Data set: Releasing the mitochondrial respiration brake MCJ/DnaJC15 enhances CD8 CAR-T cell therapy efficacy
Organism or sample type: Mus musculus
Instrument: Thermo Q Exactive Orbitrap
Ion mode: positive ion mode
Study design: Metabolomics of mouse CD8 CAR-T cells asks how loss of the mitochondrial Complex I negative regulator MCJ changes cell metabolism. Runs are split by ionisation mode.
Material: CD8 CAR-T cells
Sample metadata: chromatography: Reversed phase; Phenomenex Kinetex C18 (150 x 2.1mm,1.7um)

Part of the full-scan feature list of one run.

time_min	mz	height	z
3.80	407.756	7.4e5	2
3.80	70.013	7.0e5	-
3.80	417.750	6.1e5	-
3.80	143.997	5.7e5	-
3.80	91.028	5.0e5	-
3.80	154.486	4.9e5	-
3.80	312.943	4.9e5	-
3.80	412.778	4.4e5	-
3.80	131.035	4.4e5	-
3.80	200.996	3.8e5	-
3.80	131.023	3.8e5	-
3.80	137.988	3.7e5	-
3.80	184.485	3.3e5	-
3.80	174.999	3.1e5	-
3.80	131.022	3.1e5	-
3.80	83.517	3.0e5	-
3.80	443.756	2.7e5	-
3.80	121.068	2.5e5	-
3.80	580.361	2.5e5	-
3.80	286.892	2.5e5	-
3.80	175.480	2.4e5	-
3.80	821.530	2.3e5	2
3.80	161.995	2.3e5	-
3.80	169.984	2.3e5	-
3.80	92.523	2.1e5	-
3.80	210.013	2.1e5	-
3.80	171.006	1.9e5	-
3.80	133.974	1.9e5	-
3.80	183.982	1.9e5	-
3.80	394.242	1.8e5	-
3.80	650.440	1.6e5	-
3.80	357.675	1.5e5	-
3.80	434.306	1.2e5	-
3.81	202.078	1.1e6	-
3.81	411.740	9.8e5	2
3.81	82.022	7.7e5	-
3.81	397.754	6.4e5	2
3.81	90.005	5.2e5	-
3.81	104.030	5.1e5	-
3.81	343.787	4.7e5	-
3.81	483.727	4.7e5	-
3.81	491.714	4.3e5	2
3.81	809.530	4.1e5	2
3.81	420.764	3.8e5	2
3.81	196.017	3.7e5	-
3.81	203.022	3.4e5	-
3.81	84.960	3.0e5	-
3.81	129.536	2.9e5	-
3.81	103.032	2.6e5	-
3.81	378.243	2.4e5	-
3.81	882.495	2.3e5	-
3.81	99.011	2.2e5	-
3.81	504.241	2.1e5	-
3.81	296.147	2.1e5	-
3.81	326.920	2.0e5	-
3.81	87.004	2.0e5	-
3.81	169.977	1.7e5	-
3.81	175.492	1.4e5	-
3.81	406.250	1.3e5	-
3.81	77.999	6.5e5	-
3.81	139.018	4.7e5	-
3.81	114.964	2.4e5	-
3.81	131.055	2.3e5	-
3.81	139.041	2.3e5	-
3.81	415.261	2.1e5	-
3.81	122.964	2.0e5	-
3.82	405.740	5.6e5	2
3.82	431.756	5.4e5	1
3.82	393.740	3.3e5	-
3.82	810.601	2.4e5	-
3.82	439.260	2.2e5	-
3.82	731.607	1.9e5	-
3.82	392.732	1.6e5	-
3.82	467.779	1.2e5	-
3.82	343.286	9.0e5	1
3.82	111.969	6.1e5	-
3.82	94.547	3.2e5	-
3.82	165.983	2.6e5	-
3.82	352.291	2.4e5	-
3.82	79.018	2.2e5	-
3.82	96.011	2.0e5	-
3.82	338.157	1.3e5	-
3.82	172.977	1.2e5	-
3.82	522.356	1.2e5	-
3.82	292.841	1.1e5	-
3.83	99.013	4.8e5	-
3.83	496.340	4.7e5	-
3.83	125.530	3.5e5	-
3.83	117.024	3.3e5	-
3.83	342.278	2.2e5	-
3.83	168.999	2.2e5	-
3.83	480.309	1.7e5	-
3.83	140.951	1.6e5	-
3.83	127.972	1.5e5	-
3.83	137.037	4.5e5	-
3.83	83.060	4.0e5	-
3.83	150.988	1.8e5	-
3.83	195.102	1.3e5	-
3.83	98.016	1.1e5	-
3.83	105.016	2.9e5	-
